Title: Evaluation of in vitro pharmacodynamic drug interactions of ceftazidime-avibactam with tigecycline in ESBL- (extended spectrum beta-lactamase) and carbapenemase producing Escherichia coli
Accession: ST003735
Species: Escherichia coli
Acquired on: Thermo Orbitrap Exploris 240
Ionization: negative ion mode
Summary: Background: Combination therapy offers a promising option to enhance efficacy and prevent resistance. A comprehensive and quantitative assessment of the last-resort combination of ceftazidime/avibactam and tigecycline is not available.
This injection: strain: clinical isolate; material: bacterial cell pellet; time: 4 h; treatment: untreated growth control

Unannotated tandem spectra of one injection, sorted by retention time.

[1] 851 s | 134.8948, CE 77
{"mzs": [98.1232,99.9261,134.8949],
 "intensities": [2,15,100]}

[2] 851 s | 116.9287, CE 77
{"mzs": [73.0299,99.0088,99.9259,116.9287],
 "intensities": [9,2,41,100]}

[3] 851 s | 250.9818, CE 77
{"mzs": [61.0153,73.9868,87.9420,212.1962,237.7370],
 "intensities": [99,90,100,94,96]}

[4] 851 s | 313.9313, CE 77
{"mzs": [55.0659,61.9884,88.0931,107.8463,254.0207],
 "intensities": [15,100,13,12,14]}

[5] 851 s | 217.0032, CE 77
{"mzs": [59.0140,70.7690,94.5069,174.9934],
 "intensities": [100,11,10,21]}

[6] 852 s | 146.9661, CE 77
{"mzs": [45.9934,53.9092,61.9884,94.9550,108.0630,117.0089],
 "intensities": [3,2,100,2,2,2]}

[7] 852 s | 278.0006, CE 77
{"mzs": [61.9883,64.0115,136.8974],
 "intensities": [100,69,68]}

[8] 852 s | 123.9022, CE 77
{"mzs": [43.6684,47.0942,49.0916,56.3571,75.3393,78.5883,94.0302,123.9022],
 "intensities": [5,5,5,5,4,5,5,100]}

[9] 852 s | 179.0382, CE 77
{"mzs": [42.0179,96.9698,119.0724,136.0995,162.0980],
 "intensities": [7,1,2,100,3]}

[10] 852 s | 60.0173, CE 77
{"mzs": [60.0173],
 "intensities": [100]}

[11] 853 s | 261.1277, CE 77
{"mzs": [51.9083,52.9233,136.0996,179.1242],
 "intensities": [8,7,100,43]}

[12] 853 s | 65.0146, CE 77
{"mzs": [42.1394,65.0146],
 "intensities": [5,100]}

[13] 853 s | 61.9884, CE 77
{"mzs": [45.9935,61.9884],
 "intensities": [6,100]}

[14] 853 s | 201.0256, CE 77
{"mzs": [52.1088,58.8950,59.0139,78.1307,97.5989,98.1591,157.0359,161.6096],
 "intensities": [5,5,100,5,5,5,8,6]}

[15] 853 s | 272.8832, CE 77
{"mzs": [94.9371,94.9829,99.9259,116.9287,135.9870],
 "intensities": [9,10,44,100,9]}

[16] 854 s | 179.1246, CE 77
{"mzs": [42.0179,119.0726,136.0996,162.0983,179.1247],
 "intensities": [5,1,100,3,8]}

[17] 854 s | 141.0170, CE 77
{"mzs": [59.0139],
 "intensities": [100]}

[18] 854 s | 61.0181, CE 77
{"mzs": [61.0181],
 "intensities": [100]}

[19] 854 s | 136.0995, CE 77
{"mzs": [49.1542,65.8455,91.0505,111.7394,122.3257,136.0995],
 "intensities": [4,4,6,3,3,100]}

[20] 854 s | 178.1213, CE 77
{"mzs": [42.0178,42.0612,131.9426,135.0962,136.1001,178.1218],
 "intensities": [7,5,6,100,35,10]}

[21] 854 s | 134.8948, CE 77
{"mzs": [41.3816,99.9260,134.8949],
 "intensities": [4,13,100]}

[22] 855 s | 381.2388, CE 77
{"mzs": [54.1916,62.1462,71.0881,80.5111,87.3093,97.1931,136.0994,167.3463,179.1245,215.5597],
 "intensities": [5,5,5,5,6,5,100,5,46,5]}

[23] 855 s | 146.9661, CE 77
{"mzs": [45.9935,47.9222,51.9670,61.0540,61.9885,108.9042,143.0892],
 "intensities": [2,3,2,2,100,2,2]}

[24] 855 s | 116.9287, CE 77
{"mzs": [73.0297,99.9258,116.9287],
 "intensities": [29,37,100]}

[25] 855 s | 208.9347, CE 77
{"mzs": [56.3657,57.3900,88.2339,106.9659,107.3225,153.2661],
 "intensities": [93,95,94,89,87,100]}

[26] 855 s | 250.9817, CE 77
{"mzs": [53.2325,65.0593,73.6139,74.0990,148.9655],
 "intensities": [98,100,89,98,100]}

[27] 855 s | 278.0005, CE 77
{"mzs": [55.4216,84.9327,85.6452,259.9438],
 "intensities": [91,100,82,92]}

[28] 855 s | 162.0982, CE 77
{"mzs": [42.0180,58.0618,119.0728,162.0990],
 "intensities": [100,19,26,26]}

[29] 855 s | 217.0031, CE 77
{"mzs": [59.0140,64.0328,174.9932,197.7811],
 "intensities": [100,11,31,11]}

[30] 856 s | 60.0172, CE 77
{"mzs": [60.0173],
 "intensities": [100]}

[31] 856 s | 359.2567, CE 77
{"mzs": [50.2638,80.8356,123.6679,136.0997,179.1242,298.4355],
 "intensities": [30,25,27,100,58,25]}

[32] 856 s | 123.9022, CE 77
{"mzs": [43.7125,52.0057,61.7180,123.9022],
 "intensities": [5,5,6,100]}

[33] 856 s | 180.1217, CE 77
{"mzs": [94.9108,136.0999,137.0967,160.8337],
 "intensities": [29,100,97,30]}

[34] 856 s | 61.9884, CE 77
{"mzs": [45.9935,61.9885],
 "intensities": [7,100]}

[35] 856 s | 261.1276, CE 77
{"mzs": [50.7609,57.6396,64.1063,73.2090,88.2921,95.2094,136.0995,179.1245,197.8730],
 "intensities": [5,6,5,5,5,8,100,39,6]}

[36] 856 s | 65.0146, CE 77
{"mzs": [64.0065,65.0146],
 "intensities": [4,100]}

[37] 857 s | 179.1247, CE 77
{"mzs": [42.0179,119.0732,136.0995,162.0983,179.1246],
 "intensities": [5,1,100,4,8]}

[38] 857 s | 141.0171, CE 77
{"mzs": [59.0139,113.0708],
 "intensities": [100,1]}

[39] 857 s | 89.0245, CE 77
{"mzs": [43.0189,89.0245],
 "intensities": [45,100]}

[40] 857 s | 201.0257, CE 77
{"mzs": [59.0139,157.0360,159.8786,201.0264],
 "intensities": [100,7,5,9]}

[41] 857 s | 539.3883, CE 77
{"mzs": [60.6280,132.6098,136.0995,162.0980,170.5288,179.1247,201.5443],
 "intensities": [13,13,71,13,16,100,15]}

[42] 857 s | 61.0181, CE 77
{"mzs": [60.9932,61.0181],
 "intensities": [1,100]}

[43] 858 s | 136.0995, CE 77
{"mzs": [91.0505,103.9600,136.0995],
 "intensities": [3,3,100]}

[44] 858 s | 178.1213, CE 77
{"mzs": [42.0179,92.9814,134.0869,135.0963,136.0998],
 "intensities": [6,4,5,100,27]}

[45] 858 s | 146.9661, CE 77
{"mzs": [42.0111,45.0640,45.9936,61.9884,79.0785,134.8921],
 "intensities": [3,3,5,100,3,3]}

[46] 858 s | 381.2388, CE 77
{"mzs": [58.9079,69.0295,136.0995,179.1246],
 "intensities": [5,4,100,40]}

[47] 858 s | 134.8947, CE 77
{"mzs": [48.9422,99.9256,134.8948],
 "intensities": [5,10,100]}

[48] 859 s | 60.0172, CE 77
{"mzs": [60.0173],
 "intensities": [100]}

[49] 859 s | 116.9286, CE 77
{"mzs": [73.0296,99.9260,116.9288],
 "intensities": [21,30,100]}

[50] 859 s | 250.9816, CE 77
{"mzs": [61.5500,65.1298,87.2064,94.7001,99.3111,136.7441],
 "intensities": [99,94,100,99,99,97]}

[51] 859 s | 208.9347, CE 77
{"mzs": [84.4408,87.7457,94.8453],
 "intensities": [100,88,92]}

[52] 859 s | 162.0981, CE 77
{"mzs": [42.0180,52.9308,86.0280,121.9018],
 "intensities": [100,26,27,26]}

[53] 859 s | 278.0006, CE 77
{"mzs": [61.9887,92.9116,98.1571,123.9077,154.3241],
 "intensities": [100,80,75,71,73]}

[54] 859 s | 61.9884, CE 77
{"mzs": [45.9935,61.9884],
 "intensities": [6,100]}

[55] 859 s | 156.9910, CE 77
{"mzs": [44.7163,50.3619,59.0139,60.7132,62.7408,70.5095,76.7796],
 "intensities": [12,13,100,11,11,14,11]}

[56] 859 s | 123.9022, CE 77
{"mzs": [84.7030,94.0301,123.9022],
 "intensities": [5,11,100]}

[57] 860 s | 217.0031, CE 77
{"mzs": [56.5086,59.0139,61.2464,94.5564,102.0137,166.6970,174.9928],
 "intensities": [10,100,9,10,10,10,30]}

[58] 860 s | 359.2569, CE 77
{"mzs": [130.0957,136.1000,179.1249,247.1326,297.0730],
 "intensities": [49,100,71,49,46]}

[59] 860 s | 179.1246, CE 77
{"mzs": [42.0179,119.0725,136.0995,162.0982,179.1248],
 "intensities": [5,1,100,4,8]}

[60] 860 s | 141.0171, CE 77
{"mzs": [59.0139],
 "intensities": [100]}
